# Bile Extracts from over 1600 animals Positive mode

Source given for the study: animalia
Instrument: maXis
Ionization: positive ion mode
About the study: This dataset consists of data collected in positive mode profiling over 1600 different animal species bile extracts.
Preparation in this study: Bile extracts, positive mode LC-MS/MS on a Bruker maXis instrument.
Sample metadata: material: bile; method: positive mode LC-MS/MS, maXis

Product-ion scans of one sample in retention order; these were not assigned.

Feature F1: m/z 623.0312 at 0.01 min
125.9923 4
269.9360 6
287.9481 4
289.9432 8
290.9254 4
309.9553 4
311.9525 5
329.9516 5
331.9554 16
333.9473 5
351.9595 10
352.9470 4
353.9537 4
373.9605 5
391.9788 4
393.9697 27
395.9623 5
411.9842 4
413.9740 13
415.9722 18
455.9889 23
457.9748 6
475.9931 27
477.9870 43
478.9867 5
540.0065 100
541.0087 15
558.0153 33
559.0182 6
623.0335 100

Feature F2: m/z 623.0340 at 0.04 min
125.9917 4
204.9745 3
245.9347 3
247.9342 3
269.9399 5
287.9502 5
289.9421 8
290.9259 4
291.9379 4
311.9477 4
329.9604 5
331.9552 11
333.9503 5
351.9633 9
352.9489 3
353.9525 3
373.9633 4
393.9698 20
395.9673 4
413.9757 13
415.9696 16
455.9879 19
457.9809 5
475.9940 23
477.9885 39
478.9957 5
540.0059 100
541.0064 13
558.0193 37
559.0202 4
623.0317 89

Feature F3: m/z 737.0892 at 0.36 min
116.0707 23
477.9583 2
477.9849 3
540.0127 5
621.8198 3
622.0302 100
622.9258 2
623.0354 16
624.0329 4

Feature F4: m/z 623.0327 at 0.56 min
247.9345 4
248.9813 4
269.9372 4
287.9431 6
289.9404 8
290.9264 4
291.9392 4
309.9462 4
311.9499 4
331.9534 10
333.9495 4
351.9579 7
353.9603 7
373.9654 6
393.9723 21
395.9658 5
413.9762 16
415.9734 17
416.9603 4
455.9886 20
457.9836 8
475.9915 22
477.9900 40
478.9875 7
540.0074 100
541.0079 13
558.0169 32
559.0173 4
623.0322 95

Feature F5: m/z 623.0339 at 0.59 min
269.9394 6
287.9462 5
289.9364 9
290.9213 5
291.9388 7
292.9225 4
309.9549 4
311.9454 5
329.9595 7
331.9550 14
333.9473 6
349.9651 4
351.9553 9
352.9489 5
353.9526 5
354.9388 4
373.9643 5
391.9702 4
393.9701 27
395.9691 6
413.9748 17
415.9705 18
455.9873 25
457.9869 8
475.9952 29
477.9896 51
478.9728 5
494.0054 4
540.0056 100
541.0140 14
558.0168 38
559.0063 4
559.0292 4
623.0310 90

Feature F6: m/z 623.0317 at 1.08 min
125.9897 4
245.9382 3
269.9378 5
287.9453 4
289.9413 9
290.9244 4
291.9372 6
329.9575 4
331.9555 9
333.9523 4
351.9591 9
353.9577 6
354.9428 3
373.9600 4
393.9694 21
395.9642 3
411.9781 3
413.9754 13
415.9723 18
416.9653 3
455.9867 18
457.9823 8
475.9928 20
477.9884 36
478.9889 5
540.0068 100
541.0110 9
558.0198 31
559.0226 4
623.0333 86

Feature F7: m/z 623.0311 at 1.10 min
125.9923 3
204.9746 3
245.9408 3
269.9359 4
287.9496 4
289.9460 7
290.9279 4
291.9370 4
311.9465 4
331.9533 11
333.9456 4
349.9632 3
351.9603 7
353.9536 4
354.9393 3
373.9641 3
391.9711 3
393.9675 20
395.9671 4
413.9799 12
415.9709 13
455.9884 21
457.9856 7
475.9937 23
477.8964 3
477.9882 37
478.9832 4
494.0077 4
540.0062 100
541.0073 14
558.0161 32
559.0171 4
623.0326 89

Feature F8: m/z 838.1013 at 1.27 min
132.9911 6
144.0803 32
200.1335 6
217.0963 35
218.0895 14
219.1051 5
415.8995 6
478.0136 6
479.8864 7
540.0015 7
540.3625 6
558.0423 10
621.9490 14
622.0341 100
623.0302 31
623.9921 6

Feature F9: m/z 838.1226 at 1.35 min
144.0818 50
145.0811 5
217.0950 18
218.0950 6
223.2037 5
377.9971 5
446.7012 6
621.7735 6
621.9300 7
622.0300 100
623.0143 13
623.0461 13

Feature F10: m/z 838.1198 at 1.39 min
144.0828 17
148.9830 5
173.1048 6
217.0999 23
218.0931 17
330.0758 5
566.6089 5
621.9143 7
622.0295 100
623.0363 6
675.3764 5

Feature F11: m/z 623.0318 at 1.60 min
125.9914 4
245.9374 4
267.9434 4
287.9476 5
289.9442 6
291.9395 5
311.9484 4
329.9644 4
331.9569 13
333.9482 4
351.9598 8
353.9568 6
373.9675 6
391.9751 4
393.9701 24
395.9644 5
413.9781 14
415.9741 14
416.9580 4
455.9856 20
457.9848 8
475.9952 24
477.9885 37
478.9934 5
494.0032 3
539.8557 4
540.0057 100
541.0036 13
558.0178 37
623.0312 89

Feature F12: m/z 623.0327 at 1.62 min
204.9718 4
245.9397 3
269.9413 5
287.9472 5
289.9438 9
290.9302 6
291.9359 5
311.9450 3
329.9586 6
331.9528 15
333.9495 4
351.9580 9
352.9466 4
353.9540 5
373.9624 4
391.9740 4
393.9684 22
395.9655 5
413.9803 14
414.9708 3
415.9718 16
416.9642 4
455.9872 19
457.9858 6
475.9956 22
477.9880 43
478.9877 5
540.0059 100
541.0112 14
558.0162 34
559.0139 3
623.0306 89

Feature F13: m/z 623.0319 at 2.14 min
204.9727 3
245.9329 3
269.9329 4
287.9485 6
289.9420 7
290.9297 4
291.9383 5
292.9225 3
311.9507 3
329.9592 4
331.9533 14
333.9467 4
349.9678 4
351.9627 9
352.9423 5
353.9540 5
371.9672 4
373.9665 4
391.9759 3
393.9673 25
395.9668 5
413.9749 15
415.9755 14
455.9871 19
457.9797 6
475.9927 24
477.9895 42
478.9871 3
540.0059 100
541.0103 11
558.0181 32
559.0176 5
623.0309 90

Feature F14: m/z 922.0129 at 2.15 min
421.2137 1
435.0796 1
677.9587 3
723.4062 1
789.9702 3
922.0162 100

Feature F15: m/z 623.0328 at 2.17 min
125.9907 4
204.9724 4
245.9392 3
269.9373 4
287.9489 5
289.9433 8
290.9281 5
291.9404 5
292.9227 4
311.9480 5
331.9556 12
333.9509 3
349.9645 4
351.9615 8
352.9506 4
353.9532 5
373.9681 4
391.9733 3
393.9690 21
395.9665 4
413.9772 14
415.9714 13
455.9896 19
457.9794 8
475.9920 22
477.9877 39
478.9750 5
540.0048 100
541.0079 12
558.0151 33
559.0159 4
623.0320 90

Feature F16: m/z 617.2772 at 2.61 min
155.0409 14
155.0752 34
159.0778 24
164.9735 15
173.0929 16
186.0352 15
211.1560 15
231.0624 43
242.9274 16
256.0282 15
256.1215 55
274.1384 100
275.1474 56
298.1136 17
298.1394 20
301.0709 15
316.9594 15
331.9575 16
354.0323 18
388.2376 28
393.9472 28
393.9819 39
455.9930 51
475.9682 21
475.9966 37
477.9825 24
540.0111 92
557.9957 26
558.0338 37

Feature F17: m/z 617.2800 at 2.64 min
140.0681 14
191.9730 13
213.1237 17
222.0315 13
256.1387 20
274.1370 61
301.0540 22
308.9428 13
311.9424 13
321.1368 13
331.9489 16
335.0350 13
354.9298 15
391.9616 15
393.9309 15
393.9769 58
395.9720 14
405.0495 14
412.3468 16
413.9875 25
455.2722 14
457.9877 13
475.9873 16
477.9934 39
536.2262 15
539.9234 13
540.0048 100
558.0205 24
601.2499 17
610.7590 16

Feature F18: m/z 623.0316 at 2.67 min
125.9894 4
248.9809 4
269.9390 4
289.9413 7
290.9302 4
291.9380 4
311.9486 5
329.9558 4
331.9559 17
333.9509 5
351.9597 12
352.9406 4
353.9521 5
373.9646 5
391.9740 4
393.9690 23
395.9708 5
413.9754 13
415.9696 12
455.9876 15
457.9874 6
475.9973 20
477.9890 40
478.9943 5
540.0057 100
541.0076 12
558.0158 32
623.0305 98

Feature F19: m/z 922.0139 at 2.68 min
104.1072 1
279.0855 3
301.0718 53
302.0363 1
302.0814 6
303.0742 3
365.0919 2
421.2283 2
473.9885 2
565.9543 1
677.9525 2
698.8326 1
789.9158 2
789.9828 3
922.0159 100

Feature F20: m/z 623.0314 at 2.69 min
287.9518 4
289.9404 5
291.9387 4
311.9461 4
329.9536 5
331.9550 14
333.9465 5
351.9593 8
352.9470 4
353.9529 8
373.9566 5
391.9704 4
393.9702 21
395.9693 4
413.9758 14
414.9671 3
415.9684 14
455.9888 21
457.9835 5
475.9949 22
477.9902 42
478.9919 7
539.8879 4
540.0055 100
541.0078 11
558.0165 29
623.0332 91

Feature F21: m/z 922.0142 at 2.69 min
279.0909 2
301.0731 42
301.9939 2
302.0756 4
303.0665 2
314.1472 2
319.1133 2
445.1105 2
564.1960 2
584.7048 2
677.9857 2
789.9916 4
922.0143 100

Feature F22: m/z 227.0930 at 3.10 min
135.0774 3
138.0991 3
140.0499 15
147.1076 4
167.0444 7
167.0628 13
184.0854 54
185.0224 5
185.0732 80
186.0768 9
190.9696 4
210.0657 100
211.0680 19
218.8685 4

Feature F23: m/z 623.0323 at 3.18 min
125.9913 3
204.9740 4
269.9386 5
287.9500 6
289.9464 8
290.9243 4
291.9366 6
309.9545 4
329.9576 6
331.9511 15
333.9492 6
349.9592 5
351.9590 8
352.9399 4
353.9553 4
373.9633 4
393.9706 22
395.9621 3
413.9769 14
415.9737 19
455.9846 21
457.9807 6
475.9914 23
477.9875 42
478.9858 4
494.0079 3
540.0071 100
541.0054 9
558.0179 38
559.0058 4
623.0322 88

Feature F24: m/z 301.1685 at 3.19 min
105.0699 7
110.0729 6
135.1223 4
140.0038 4
154.1140 10
161.1029 4
164.0914 5
167.0617 13
168.0636 7
175.0740 6
180.0997 4
180.1381 6
181.1258 6
185.0698 100
186.0728 17
195.0412 6
201.1080 5
213.0619 27
213.0998 5
214.0689 11
223.0883 4
223.1445 17
228.1516 4

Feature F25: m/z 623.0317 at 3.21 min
125.9926 3
245.9386 4
269.9434 5
287.9486 6
289.9409 8
290.9272 5
291.9361 5
311.9475 4
329.9543 4
331.9518 11
333.9475 5
351.9610 7
352.9410 4
353.9592 5
373.9615 5
393.9721 25
395.9683 5
411.9800 4
413.9770 15
414.9653 4
415.9725 16
455.9841 21
457.9839 6
475.9927 28
477.9872 42
478.9891 4
494.0049 4
496.0017 4
540.0051 100
541.0114 13
558.0166 36
602.0297 4
623.0304 95

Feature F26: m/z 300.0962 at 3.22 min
98.9763 5
110.0751 13
115.0524 7
151.1063 6
155.0845 5
160.1307 6
167.0244 6
167.0638 14
169.0960 5
181.1046 5
183.0886 7
185.0708 100
186.0711 18
195.0560 14
198.0791 6
209.0431 6
213.0395 7
213.0686 26
214.0655 10
215.1451 6
222.0390 5
255.1597 5
257.1151 5
257.2380 6
282.0898 8
288.9946 5

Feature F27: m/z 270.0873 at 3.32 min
110.0736 4
137.0018 2
140.0504 4
167.0387 3
167.0616 12
185.0211 4
185.0699 100
186.0251 3
186.0734 16
187.0696 2
195.0544 3
213.0672 13
214.0694 6
241.0817 2
255.1299 3
268.1507 2

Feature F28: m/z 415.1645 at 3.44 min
107.0456 8
110.0798 5
120.0782 6
129.1052 4
144.1080 7
162.9469 4
185.0612 4
185.1293 4
189.0436 8
200.1064 5
200.1613 4
202.1223 4
211.0926 4
224.1361 4
225.0793 4
227.0078 5
227.0293 9
227.0578 22
228.0427 4
231.0563 4
232.0305 4
243.1415 4
245.0181 8
245.0666 80
246.0650 10
252.0723 6
263.0804 100
264.0865 14
265.0845 6
268.0172 6
268.0857 5
286.1325 5
291.1073 4
299.1121 4
319.1085 4
398.1449 4

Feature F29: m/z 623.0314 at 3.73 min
204.9740 4
248.9800 4
267.9381 3
269.9379 4
287.9469 4
289.9406 6
290.9262 5
291.9426 5
309.9515 4
311.9467 5
329.9576 4
331.9529 13
333.9478 4
351.9576 9
352.9422 3
353.9568 5
373.9648 6
393.9696 25
394.9612 3
395.9666 4
411.9832 4
413.9736 13
414.9657 3
415.9725 14
416.9612 5
455.9872 22
457.9738 6
475.9954 25
476.9979 3
477.9896 37
478.9836 5
540.0052 100
541.0128 14
558.0180 34
559.0206 3
623.0314 87

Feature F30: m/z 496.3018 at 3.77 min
95.0424 8
95.0561 8
96.0601 7
99.0859 4
110.0722 8
124.0867 4
126.0187 4
129.0262 4
148.0564 5
156.0817 4
157.1222 8
162.1010 4
168.0758 100
169.0799 10
189.1174 5
193.1225 12
195.0716 4
201.0861 4
211.1166 10
213.0188 4
229.1020 6
251.0990 4
252.0264 4
261.0911 4
297.1197 7
337.2413 4
339.2023 6
394.3044 4
423.2632 5
423.2949 11
439.0839 4
441.1053 5
452.3212 5
453.3185 7
460.2425 4
496.3082 49

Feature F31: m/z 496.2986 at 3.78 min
95.0615 23
97.0963 4
109.0946 4
111.0804 3
111.0956 4
124.0854 10
125.1024 3
126.0222 7
147.1145 3
157.1186 6
159.0631 5
161.0992 4
168.0287 4
168.0789 100
169.0823 7
171.1142 5
181.1318 3
185.0938 4
193.1225 9
208.0672 6
211.1327 6
235.1120 4
238.0685 3
257.9158 3
287.1215 3
293.2092 3
303.1673 4
314.0614 3
331.1624 5
331.2123 5
337.2353 3
367.2546 3
387.0696 3
412.1154 5
423.2796 5
479.1858 3

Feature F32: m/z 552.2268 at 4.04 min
95.0890 2
148.0033 8
162.0249 2
195.0989 2
197.1014 3
205.0499 2
234.1314 2
256.1155 2
256.1380 3
258.1131 2
263.0877 2
319.7147 2
337.9727 2
380.2853 2
393.2243 2
397.3292 2
411.2542 10
429.2403 3
429.2726 3
452.1871 2
478.1945 2
500.2454 5
516.2018 3
518.2667 5
519.2616 3
530.2026 3
534.2162 8
536.2578 6
537.2703 2
552.2307 100

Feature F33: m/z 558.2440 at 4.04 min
107.0884 7
151.1189 4
165.1166 3
215.1863 3
227.1023 4
243.1329 3
245.0271 3
255.2041 5
265.1198 3
282.0506 3
293.2084 4
336.1307 3
340.1276 3
411.2261 3
433.2845 3
460.2275 3
497.2475 4
504.2003 4
522.1761 6
522.2186 5
523.2482 4
526.1805 3
537.2607 3
538.1780 3
552.2136 5
555.2939 3
556.2126 6
556.2656 4
558.2449 100

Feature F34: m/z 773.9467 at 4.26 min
319.2407 3
337.2509 15
338.2552 5
462.2654 100
463.2686 30
464.2684 9
480.2763 43
481.2805 13
482.2767 4
498.2871 27
499.2887 8
500.2849 3
516.2980 10
517.3031 3

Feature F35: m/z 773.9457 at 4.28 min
319.2418 3
337.2517 17
338.2544 4
462.2655 100
463.2696 30
464.2680 9
480.2756 44
481.2789 13
482.2772 4
498.2866 28
499.2908 8
500.2813 3
516.2979 10
517.2979 3

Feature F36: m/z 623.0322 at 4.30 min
125.9927 4
245.9377 4
269.9384 4
287.9499 4
289.9427 7
290.9297 4
291.9406 4
329.9539 4
331.9530 13
333.9458 4
351.9607 10
353.9550 6
373.9630 5
393.9709 23
395.9636 4
413.9771 13
415.9719 13
455.9869 19
457.9833 7
475.9957 23
477.9895 38
478.9899 4
540.0061 100
541.0103 11
558.0182 32
559.0214 4
623.0314 91

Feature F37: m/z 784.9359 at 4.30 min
148.0069 2
227.1398 2
319.2452 3
337.2516 16
338.2601 4
395.2564 5
413.2667 11
414.2594 3
462.1095 2
462.2654 100
463.2706 26
464.2304 3
464.2717 10
480.2755 36
481.2801 16
482.2744 2
484.2279 4
484.2508 4
485.2540 2
498.2893 20
499.2905 8
500.2932 3
502.2059 3
502.2598 10
503.2632 4
516.2979 7
517.2984 3
520.2673 25
521.2788 6
538.1329 4
538.2806 97
539.2869 33
540.2799 11

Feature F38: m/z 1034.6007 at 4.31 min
319.2428 3
337.2505 14
338.2549 4
462.2663 100
463.2701 34
464.2682 10
465.2704 2
480.2767 49
481.2796 16
482.2783 5
498.2873 29
499.2914 11
500.2913 3
516.2982 9
517.3027 3
1031.5940 3
1032.5914 2

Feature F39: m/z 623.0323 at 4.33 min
125.9920 6
248.9807 5
267.9433 4
269.9391 4
287.9474 4
289.9425 6
290.9286 5
291.9431 5
329.9590 5
331.9547 11
333.9554 4
351.9594 7
353.9573 6
373.9632 5
393.9710 24
395.9652 4
413.9757 16
415.9727 16
416.9556 5
455.9889 21
457.9851 6
475.9936 28
477.9894 38
478.9775 6
540.0057 99
541.0104 15
558.0161 36
623.0331 100

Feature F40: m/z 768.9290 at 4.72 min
126.0228 5
201.1617 6
208.0658 6
215.1854 3
255.1703 2
287.1130 2
339.2665 9
368.1930 3
377.2487 2
382.1965 4
437.2288 3
464.1763 5
464.2800 100
465.1967 3
465.2857 25
466.2943 11
482.2974 9
483.2941 4
486.2682 17
487.2907 2
500.1897 2
502.2157 6
504.2046 5
504.2789 16
505.2389 2
505.2865 3
520.2679 5
522.1589 6
522.2260 11
522.2835 45
523.2798 10
524.2994 5
538.2573 4
544.2699 4
640.3651 2
754.2804 2
